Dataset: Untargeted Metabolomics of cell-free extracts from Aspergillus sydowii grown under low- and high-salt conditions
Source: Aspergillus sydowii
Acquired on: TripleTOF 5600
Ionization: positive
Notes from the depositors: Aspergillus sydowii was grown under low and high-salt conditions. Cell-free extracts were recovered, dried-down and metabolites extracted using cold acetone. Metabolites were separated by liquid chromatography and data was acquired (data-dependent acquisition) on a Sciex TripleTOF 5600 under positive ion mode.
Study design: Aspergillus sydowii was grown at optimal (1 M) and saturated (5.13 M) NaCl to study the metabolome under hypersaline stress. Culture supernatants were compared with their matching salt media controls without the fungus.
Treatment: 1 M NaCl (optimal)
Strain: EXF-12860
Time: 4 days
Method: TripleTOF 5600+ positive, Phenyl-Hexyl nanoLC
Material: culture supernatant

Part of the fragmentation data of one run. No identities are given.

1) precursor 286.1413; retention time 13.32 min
mass: 226.0544; 202.1085; 268.1166; 131.0702; 143.0940; 123.1171; 243.1477; 145.0468; 130.0673; 162.0726; 227.9536; 146.0559; 190.1262; 126.0570; 203.1123; 268.1501; 245.1526; 240.0013; 132.0763; 184.1339; 284.1931; 282.1836; 271.1662; 269.0607; 132.0673; 198.1144; 247.7600; 230.1072; 227.0420; 198.1257; 185.1322; 184.8678; 171.1296; 274.9558; 269.0781; 255.1460
Int.: 100; 60; 33; 32; 24; 23; 20; 20; 14; 12; 11; 10; 10; 9; 9; 9; 9; 9; 6; 6; 6; 6; 6; 6; 6; 6; 6; 6; 6; 5; 5; 5; 5; 5; 5; 4

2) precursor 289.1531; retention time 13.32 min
mass: 271.1427; 289.1544; 244.1192; 212.0887; 202.1052; 243.1444; 123.1189; 164.1099; 271.0848; 245.1539; 195.0858; 196.0761; 145.0498; 143.0935; 203.1040; 190.1243; 184.0956; 241.1547; 171.1368; 271.1836; 130.0824; 115.0386; 61.0305; 89.0603; 195.1390; 85.0640; 184.1306; 261.1530; 146.0922; 253.1375; 95.0832; 164.1256; 139.0420; 285.1896; 115.0817; 231.1206
Int.: 100; 79; 75; 26; 24; 16; 14; 9; 9; 9; 8; 7; 7; 6; 6; 6; 5; 5; 5; 5; 4; 4; 4; 3; 3; 3; 3; 3; 3; 3; 2; 2; 2; 2; 2; 2

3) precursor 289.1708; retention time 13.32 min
mass: 271.1439; 244.1170; 202.1077; 164.1084; 243.1496; 271.2510; 123.1161; 243.1346; 256.8337; 212.0810; 258.1668; 143.0928; 115.0404; 212.0984; 284.1814; 196.0765; 243.1602; 285.1884; 130.0817; 245.1399; 245.1642; 184.0943; 271.0957; 145.0519; 89.0583; 174.0853; 259.0926; 146.0931; 57.0727; 198.1030; 84.0822; 173.0062; 171.1355; 155.1082; 154.0663; 271.1127
Int.: 100; 58; 14; 10; 10; 10; 9; 7; 6; 6; 6; 5; 5; 5; 5; 4; 4; 4; 4; 4; 4; 3; 3; 3; 3; 3; 3; 3; 3; 3; 2; 2; 2; 2; 2; 2

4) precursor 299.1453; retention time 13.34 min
mass: 135.0797; 283.0488; 202.1050; 165.0737; 129.0555; 147.0659; 123.1171; 245.1531; 145.0495; 69.0357; 281.0547; 193.1414; 107.0865; 187.0042; 284.1828; 143.0949; 111.0442; 211.1460; 281.1413; 216.1258; 258.1786; 243.1440; 119.0878; 213.8859; 102.0885; 85.0307; 83.0517; 154.0684; 271.1749; 184.1291; 103.0376; 227.1488; 211.1718; 211.0854; 81.0697; 146.0612
Int.: 100; 66; 45; 42; 40; 38; 22; 15; 15; 12; 11; 9; 9; 9; 8; 8; 8; 8; 7; 7; 7; 7; 7; 6; 5; 5; 5; 5; 5; 5; 5; 4; 4; 4; 4; 4

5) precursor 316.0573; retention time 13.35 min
mass: 202.1087; 286.0514; 123.1159; 176.0901; 143.0941; 216.1241; 284.1927; 198.0316; 298.1180; 145.0479; 242.0246; 271.0955; 146.0613; 184.1346; 245.1518; 246.1438; 81.0707; 250.1594; 270.1588; 203.1156; 298.1696; 243.0338; 285.1794; 102.0941; 190.1266; 299.1479; 227.1465; 298.1523; 193.1389; 162.0750; 227.1332; 217.1241; 302.2066; 242.0440; 195.0741; 288.1263
Int.: 100; 87; 40; 35; 22; 21; 20; 19; 19; 16; 16; 15; 14; 14; 14; 13; 12; 12; 11; 11; 11; 11; 10; 10; 10; 9; 9; 9; 9; 8; 8; 8; 8; 7; 7; 7

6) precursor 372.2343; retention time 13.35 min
mass: 372.2396; 158.1175; 356.0706; 267.9986; 123.1165; 184.1335; 266.9981; 101.0591; 240.1930; 73.0489; 202.1071; 118.0866; 282.0520
Int.: 100; 39; 12; 6; 4; 2; 2; 2; 2; 1; 1; 1; 1

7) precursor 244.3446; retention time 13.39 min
mass: 226.1532; 226.0885; 198.1492; 200.0996; 212.0986; 157.0347; 130.0890; 209.1084
Int.: 100; 57; 41; 40; 28; 24; 17; 14

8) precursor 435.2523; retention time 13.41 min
mass: 285.1868; 417.2124; 133.0859; 435.2580; 245.1312; 419.2368; 123.1152; 389.1512; 155.0731; 389.1159; 303.0654; 301.0423; 243.1239; 175.0955; 202.1210; 177.1155; 137.0617; 202.1030; 334.7240; 184.1348; 302.0632; 301.0612; 87.0437; 304.0838; 284.1731; 89.0575; 221.1412; 389.1320; 211.9733; 89.0653; 259.9900; 349.1798; 348.0549; 195.1212; 347.0660; 327.2016
Int.: 100; 93; 88; 77; 62; 61; 50; 50; 49; 47; 45; 45; 43; 42; 39; 39; 37; 34; 32; 32; 31; 31; 28; 28; 27; 25; 23; 23; 23; 22; 22; 22; 22; 22; 22; 21

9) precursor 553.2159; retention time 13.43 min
mass: 553.2189; 309.0982; 535.2215; 462.1584; 245.1260; 289.0942; 533.2160; 462.1856; 371.1040; 307.1212; 327.1004
Int.: 100; 22; 12; 2; 2; 1; 1; 1; 1; 1; 1

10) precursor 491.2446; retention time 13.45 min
mass: 246.1314; 245.1283; 247.1354; 485.2782; 121.0811; 473.2583; 285.1852; 445.1374; 120.0765; 218.1370; 264.1080; 247.0226; 123.1173; 202.1032; 376.1906; 267.1138; 217.1317; 166.1557
Int.: 100; 82; 77; 9; 4; 4; 3; 3; 3; 3; 2; 2; 2; 2; 2; 2; 1; 1

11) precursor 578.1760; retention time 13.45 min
mass: 451.1121; 542.1678; 299.0511; 316.0438; 341.0479; 300.0594; 314.0366; 410.0995; 451.1414; 173.1191; 542.1294; 334.0316; 335.0192; 298.0429; 201.1090; 341.0326; 229.0494; 317.0547; 201.1213; 286.0301; 298.0670; 273.0367; 319.0538; 286.0543; 240.9886; 133.0860; 332.0394; 229.0686; 542.2153; 304.0510; 300.0176; 253.9894; 225.9945
Int.: 100; 90; 56; 45; 22; 22; 17; 16; 15; 14; 12; 11; 10; 9; 8; 8; 7; 6; 6; 6; 6; 6; 5; 5; 4; 4; 3; 3; 2; 2; 2; 1; 1

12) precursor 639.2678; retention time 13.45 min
mass: 302.0567; 273.0898; 153.0627; 245.1232; 303.0597; 262.9862; 543.1997; 202.1113; 349.0326; 244.1191; 547.1924; 261.9691; 527.1632; 452.1179; 244.1049; 395.0194; 377.0133; 301.0572; 502.7449; 376.0237; 299.0543; 284.1735; 245.1336; 547.1544; 543.1685; 329.0396; 173.1169; 104.0639
Int.: 100; 81; 30; 26; 24; 19; 18; 18; 17; 15; 15; 13; 11; 10; 10; 9; 9; 8; 7; 6; 5; 5; 5; 4; 4; 3; 2; 2

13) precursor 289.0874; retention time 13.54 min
mass: 189.0737; 145.0500; 99.0429; 202.1032; 271.1492; 143.0963; 123.1140; 271.1218; 243.1357; 228.1373; 169.1001; 171.0648; 243.1560; 89.0647; 245.1418; 216.1057; 271.1636; 243.2319; 205.0986; 201.1115; 193.1390; 191.1520
Int.: 100; 43; 7; 7; 5; 5; 4; 4; 3; 3; 3; 2; 2; 2; 2; 1; 1; 1; 1; 1; 1; 1

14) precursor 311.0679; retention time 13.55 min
mass: 202.1062; 285.1833; 123.1191; 293.1689; 177.0571; 143.0951; 221.0811; 265.1050; 271.1667; 227.1384; 145.0492; 256.1760; 216.1158; 223.0622; 202.1219; 229.1247; 284.1806; 162.0772; 265.1894; 223.0760; 293.1326; 245.1473; 123.1260; 184.1338; 203.1106; 85.0646; 180.1081; 293.1837; 193.1439; 289.1729; 81.0696; 247.0811; 228.1426; 210.1350; 207.0419; 293.1986
Int.: 100; 66; 63; 57; 55; 51; 50; 39; 38; 36; 28; 28; 28; 27; 26; 24; 23; 22; 22; 21; 20; 19; 17; 17; 17; 16; 16; 14; 14; 13; 13; 12; 12; 11; 11; 11

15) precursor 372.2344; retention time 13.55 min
mass: 372.2381; 216.1225; 356.0703; 267.9989; 123.1162; 266.9984; 159.0654; 242.1379; 176.0910; 73.0478; 197.1501; 202.1065
Int.: 100; 48; 17; 7; 3; 3; 3; 2; 2; 1; 1; 1

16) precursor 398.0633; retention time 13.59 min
mass: 274.0310; 169.9635; 202.1039; 248.0175; 352.0548; 199.9732; 264.0045; 159.9430; 295.1658; 266.0146; 284.1973; 187.9699; 322.0585; 184.1312; 380.2322; 362.1656; 262.0185; 322.0393; 181.9562; 157.9690; 262.0429; 380.1066; 285.1900; 278.0305; 284.6848; 284.1688; 215.9840; 143.0944; 266.0933; 260.2047; 227.0658; 380.0685; 352.0863; 196.0707; 123.1188; 340.0009
Int.: 100; 86; 75; 52; 47; 44; 39; 38; 36; 32; 32; 32; 32; 30; 29; 28; 24; 23; 21; 21; 19; 18; 18; 17; 16; 14; 14; 14; 14; 13; 13; 12; 12; 12; 12; 12

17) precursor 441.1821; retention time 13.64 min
mass: 401.1747; 383.1663; 253.0821; 421.1765; 235.0718; 423.1082; 235.0605; 171.1000; 339.1800; 184.1702; 235.0060; 235.0842
Int.: 100; 35; 21; 8; 8; 7; 5; 4; 3; 3; 2; 1

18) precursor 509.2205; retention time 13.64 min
mass: 321.1320; 509.2223; 375.1488; 376.1870; 491.1068; 319.9977; 491.0826; 357.1389; 211.0882; 285.1132; 485.2792; 283.1013; 193.0672; 389.1722; 347.1723; 271.1064; 329.1606; 491.1936; 211.0735; 202.1019; 86.0999; 409.1869; 377.1592; 357.1521; 352.0658; 321.0029
Int.: 100; 76; 62; 22; 13; 7; 6; 6; 5; 4; 3; 3; 3; 2; 2; 2; 2; 2; 2; 2; 1; 1; 1; 1; 1; 1

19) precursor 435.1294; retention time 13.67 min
mass: 435.1292; 417.1226; 247.0269; 229.0164; 265.0370; 158.9738; 245.0246; 172.9888; 202.1132; 160.9863; 284.1943; 369.1635; 202.1012; 417.2198; 415.1650; 335.2382; 245.1438; 201.0211; 398.9638; 228.1316; 246.0396; 246.0657; 303.1697; 216.1257; 211.0972; 284.2072; 193.1363; 405.2410; 126.9949; 381.1592; 168.1407; 341.2046; 397.1569; 203.1079; 185.1229; 123.1162
Int.: 100; 97; 63; 11; 10; 7; 6; 4; 4; 4; 4; 3; 3; 3; 2; 2; 2; 2; 2; 2; 2; 2; 2; 2; 2; 1; 1; 1; 1; 1; 1; 1; 1; 1; 1; 1

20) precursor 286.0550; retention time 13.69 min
mass: 245.0322; 227.0241; 156.9797; 158.9933; 268.1116; 263.0428; 226.0537; 286.0543; 202.1061; 170.9958; 163.0747; 198.1281; 199.0262; 269.1372; 227.0625; 143.0942; 123.1154; 240.0593; 251.1180; 268.1886; 124.1138; 284.1853; 184.1298; 145.0475; 233.1482; 250.1707; 268.1578; 263.1257; 169.0963; 216.9959; 185.0080; 213.0586; 227.1286; 223.1387; 239.9590; 213.8943
Int.: 100; 43; 16; 13; 11; 10; 9; 9; 8; 6; 5; 4; 4; 3; 3; 3; 3; 3; 3; 2; 2; 2; 2; 2; 2; 2; 2; 2; 2; 1; 1; 1; 1; 1; 1; 1

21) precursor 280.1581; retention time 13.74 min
mass: 150.0260; 149.0226; 234.0155; 188.9832; 149.0963; 188.0145; 160.9890; 215.0537; 206.0926; 158.9744; 150.0992; 121.1010; 165.0932; 239.1521; 213.0591; 202.1062; 166.0954; 234.0784; 190.0263; 119.0846; 151.1011; 214.0627; 232.1429; 263.1463; 192.0086; 86.0966; 123.1162; 175.9753; 240.1575; 192.9854; 143.0947; 270.2008; 145.0549; 234.0519; 215.1285; 252.0807
Int.: 100; 100; 49; 44; 41; 26; 25; 24; 19; 18; 17; 16; 15; 15; 14; 12; 10; 10; 10; 10; 9; 8; 8; 8; 8; 7; 7; 7; 6; 6; 6; 6; 6; 6; 6; 5

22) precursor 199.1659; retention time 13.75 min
mass: 111.1186; 69.0722; 157.9764; 153.0890; 181.1181; 171.0372; 157.0611; 111.0466; 135.1107; 71.0532; 125.0997; 139.0739; 83.0848; 171.0797; 153.1290; 135.0848; 171.1433
Int.: 100; 24; 15; 13; 10; 9; 9; 7; 6; 6; 6; 5; 5; 4; 4; 3; 2

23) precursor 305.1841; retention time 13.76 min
mass: 192.1022; 305.1818; 202.1056; 146.0955; 145.0498; 203.1179; 202.1195; 217.0865; 143.0931; 112.1143; 250.1605; 146.1010; 81.0707; 287.1667; 285.1762; 147.0760; 124.1130; 123.1170; 216.1147; 202.0948; 144.0809; 287.2061; 120.0829; 58.0683; 228.1210; 227.1503; 217.8219; 216.1251; 192.0237; 162.0761; 259.1207; 258.1904; 217.1613
Int.: 100; 42; 12; 10; 9; 9; 8; 6; 6; 6; 5; 4; 4; 4; 4; 4; 3; 3; 3; 3; 3; 2; 2; 2; 2; 2; 2; 2; 2; 2; 1; 1; 1

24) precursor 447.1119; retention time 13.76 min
mass: 343.0188; 342.0160; 341.0269; 429.0938; 427.1540; 147.0649; 429.1496; 431.0900; 341.0038; 216.1199; 73.0466; 326.9896; 207.0243; 193.1348; 149.0649; 275.1299; 431.1121; 209.0246
Int.: 100; 20; 19; 13; 12; 11; 10; 8; 7; 6; 5; 4; 3; 3; 3; 3; 2; 1

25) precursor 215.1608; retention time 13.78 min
mass: 127.1119; 215.1572; 157.0328; 169.1242; 109.1007; 197.0997; 173.0052; 169.0880; 129.0071; 168.9935; 141.1250; 157.1213; 140.9600; 183.0576; 180.0672; 175.0441; 71.0481; 197.0286; 170.1445; 89.0664; 158.0237; 139.1068; 98.9707; 95.0866; 173.9687; 137.9652; 107.0896; 174.0087; 151.0767; 151.1079; 86.9941
Int.: 100; 90; 54; 47; 23; 22; 18; 18; 16; 16; 15; 13; 10; 9; 9; 9; 9; 7; 7; 6; 6; 6; 5; 5; 4; 4; 4; 2; 2; 2; 2

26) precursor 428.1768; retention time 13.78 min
mass: 235.1123; 263.1030; 216.1240; 202.1092; 123.1141; 143.0977; 120.0762; 410.1724; 387.1810; 384.7347; 284.1778; 166.0990; 387.2057; 130.0713; 245.1482; 227.0537; 227.0792; 218.0793; 215.1116; 410.2267; 166.0854; 302.1899; 84.0844; 120.0839; 145.0544; 302.2132; 285.1812; 184.1386; 130.0632
Int.: 100; 30; 16; 12; 11; 10; 9; 9; 8; 8; 7; 7; 6; 5; 5; 5; 5; 5; 5; 4; 4; 4; 3; 3; 2; 2; 2; 1; 1

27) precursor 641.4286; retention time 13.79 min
mass: 340.2475; 184.1691; 385.2711; 258.1693; 541.3495; 501.3114; 541.3685; 285.1901; 302.1904; 166.1585; 385.2918; 202.1082; 424.2972; 533.9269; 227.1462; 541.3262; 284.1945; 480.2151; 345.2338; 245.1521; 84.0799
Int.: 100; 75; 35; 33; 31; 15; 13; 11; 11; 10; 10; 9; 7; 5; 4; 4; 4; 4; 3; 3; 3

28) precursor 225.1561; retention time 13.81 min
mass: 225.1599; 209.0295; 207.1483; 179.0682; 197.1642; 197.0890; 165.1335; 123.0009; 151.0302; 179.0161; 183.9621; 183.1094; 163.1227; 197.0714; 155.0649; 183.0992; 151.0828; 147.0384; 183.1249; 181.1394; 207.1086; 207.1715; 189.0849; 183.0888; 150.9926; 151.0417; 123.1264; 147.1193
Int.: 100; 11; 8; 6; 5; 5; 4; 4; 4; 3; 2; 2; 2; 2; 2; 2; 1; 1; 1; 1; 1; 1; 1; 1; 1; 1; 1; 1

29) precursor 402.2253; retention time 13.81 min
mass: 202.1033; 133.0987; 243.1517; 202.1149; 284.1444; 143.0937; 284.6874; 356.1010; 195.1162; 136.0698; 302.1942; 154.0836; 356.0766; 285.1894; 383.9931; 384.1983; 366.1818; 356.0557; 338.2037; 145.0529; 123.1219; 246.1370; 245.1463; 228.1252; 393.2085; 392.2243; 384.7461; 384.1798; 342.1289; 250.1512; 303.1998; 69.0336; 271.0928; 216.1293; 209.0470; 201.9925
Int.: 100; 66; 63; 59; 58; 57; 45; 43; 43; 40; 40; 33; 33; 32; 30; 30; 29; 29; 28; 28; 25; 24; 24; 23; 23; 23; 23; 23; 21; 21; 20; 19; 19; 17; 17; 16

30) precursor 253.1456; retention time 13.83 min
mass: 253.1490; 235.1446; 217.1165; 193.0941; 235.1288; 175.1081; 161.1369; 163.0772; 220.1788; 217.1329; 197.1124; 167.0838; 151.0842; 113.0570; 235.1776; 143.0866
Int.: 100; 59; 27; 26; 22; 6; 5; 5; 4; 4; 4; 4; 4; 3; 2; 2

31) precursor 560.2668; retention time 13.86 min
mass: 560.2700; 346.1502; 216.1230; 306.1209; 372.1609; 123.1163; 145.0455; 202.1098; 284.1371; 159.0688; 485.2587; 298.1920; 289.0906; 446.1976; 428.2124; 255.1653; 176.0868; 372.0686; 95.0846; 176.1052; 202.0922; 348.6835; 320.1195
Int.: 100; 81; 18; 5; 5; 3; 3; 2; 2; 2; 1; 1; 1; 1; 1; 1; 1; 1; 1; 1; 1; 1; 1

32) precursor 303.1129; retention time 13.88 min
mass: 303.1112; 130.0659; 284.1407; 202.1050; 123.1162; 81.0733; 239.1315; 245.0880; 211.1422; 285.1527; 284.1767; 143.0958; 245.1509; 275.1403; 261.1063; 250.1458; 168.9843; 285.1455; 285.0763; 285.1098; 267.1953; 257.1285; 257.1444; 239.1492; 137.0643; 286.2198; 85.0691; 285.1324; 245.1636; 233.1250; 227.0580; 211.1299; 158.1141; 89.0577
Int.: 100; 20; 20; 16; 7; 6; 6; 6; 5; 5; 5; 5; 5; 5; 4; 4; 3; 3; 3; 3; 3; 3; 3; 3; 2; 2; 2; 1; 1; 1; 1; 1; 1; 1

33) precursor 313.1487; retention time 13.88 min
mass: 313.1531; 120.0800; 202.0942; 267.1494; 227.1366; 154.0925; 81.0705; 267.1715; 145.0504; 285.1646; 250.1274; 123.1158; 143.0936; 295.1994; 232.1255; 216.1346; 91.0538; 166.0735; 166.0893; 156.1038; 123.1263; 93.0804
Int.: 100; 67; 23; 22; 18; 14; 12; 11; 9; 8; 7; 7; 5; 5; 5; 4; 4; 4; 3; 3; 2; 1

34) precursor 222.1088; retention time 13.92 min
mass: 166.0875; 120.0801; 222.1127; 176.1074; 204.1042; 167.9606
Int.: 100; 43; 28; 28; 11; 2

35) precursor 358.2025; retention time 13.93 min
mass: 123.1170; 202.1141; 143.0925; 216.1190; 250.1506; 350.2040; 358.2004; 245.1504; 145.0496; 156.0981; 202.1006; 243.1465; 228.1174; 261.8327; 203.1080; 340.2582; 356.2079; 261.1655; 275.1787; 299.1895; 350.7187; 217.1272; 124.1093; 216.1328; 227.1382; 184.1341; 346.1770; 284.1850; 251.1448; 313.2044; 190.1284; 195.1311; 341.2426; 314.1907; 298.1994; 294.1713
Int.: 100; 87; 86; 85; 72; 67; 59; 55; 53; 51; 50; 48; 48; 48; 47; 47; 46; 43; 42; 34; 33; 33; 32; 29; 29; 26; 24; 21; 20; 20; 20; 18; 18; 17; 16; 16

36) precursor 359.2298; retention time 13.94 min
mass: 202.1051; 123.1168; 143.0940; 216.1294; 203.1092; 271.2617; 250.1569; 245.1447; 227.1558; 323.0184; 184.1291; 285.1820; 145.0490; 284.1949; 261.8313; 356.2199; 284.1867; 86.0592; 341.1980; 256.2391; 217.1375; 327.2242; 301.1307; 284.1783; 124.1164; 285.1887; 84.0849; 324.2220; 243.1499; 229.2299; 215.0966
Int.: 100; 37; 35; 26; 23; 22; 21; 17; 17; 15; 14; 14; 13; 12; 12; 12; 11; 9; 9; 8; 8; 7; 7; 7; 7; 7; 7; 7; 6; 6; 6

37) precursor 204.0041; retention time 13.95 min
mass: 158.9736; 158.0026; 187.0746; 157.9660; 188.9879; 204.0053; 145.9606; 134.1128; 176.1016; 120.0804; 102.9466; 116.9556; 114.9799; 133.0988; 130.9852; 86.0938; 162.9635; 159.9834; 158.1501; 130.9760; 158.0327; 114.9864; 102.9531; 100.9625; 186.0650; 186.1208; 176.9834; 160.0137; 145.9781; 55.9364; 102.9597; 87.9634; 131.9841; 169.1230; 144.9613
Int.: 100; 49; 22; 18; 16; 15; 12; 11; 7; 6; 6; 5; 5; 5; 5; 5; 4; 4; 4; 3; 3; 3; 3; 3; 2; 2; 2; 2; 2; 2; 2; 2; 1; 1; 1

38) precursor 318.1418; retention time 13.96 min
mass: 156.0891; 176.0942; 300.1477; 197.0860; 227.1220; 181.0937; 202.1080; 255.1198; 290.1348; 300.1289; 123.1174; 145.0508; 132.0434; 302.2111; 143.0980; 301.1497; 146.0629; 272.2545; 272.1145; 272.1454; 169.1019; 230.0774; 228.1427; 162.0491; 162.0732; 157.0720; 254.1444; 204.0977; 113.0318; 245.1578; 188.9862; 72.0886; 138.1277; 136.0875; 127.0952; 123.1296
Int.: 100; 40; 36; 28; 22; 20; 19; 16; 15; 15; 14; 14; 13; 12; 9; 9; 9; 9; 7; 7; 7; 7; 7; 7; 6; 6; 5; 5; 5; 3; 3; 3; 3; 3; 3; 2

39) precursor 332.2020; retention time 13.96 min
mass: 123.1165; 286.0935; 314.2531; 286.1538; 271.2099; 130.0656; 202.1024; 255.1589; 315.2397; 88.0779; 286.0375; 200.1582; 226.1846; 286.0536; 284.1901; 254.8591; 143.0932; 133.0492; 115.0353; 314.1073; 304.1211; 291.0523; 145.0507; 89.0781; 169.0801; 144.1063; 286.1653; 286.1306; 279.1479; 253.2029; 247.1533; 78.0576; 81.0704; 203.1233; 193.1390; 304.2195
Int.: 100; 60; 59; 37; 32; 31; 30; 27; 27; 26; 21; 16; 14; 13; 13; 12; 11; 11; 11; 11; 11; 11; 10; 10; 9; 9; 8; 8; 8; 7; 7; 7; 7; 7; 6; 5

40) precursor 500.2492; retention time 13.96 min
mass: 500.2491; 387.1717; 86.0957; 483.2303; 192.0416; 133.0931; 129.1118; 272.1117; 483.1993; 157.1135; 149.0918; 123.1186; 387.2146; 239.1413
Int.: 100; 80; 5; 5; 4; 4; 3; 3; 2; 2; 1; 1; 1; 1
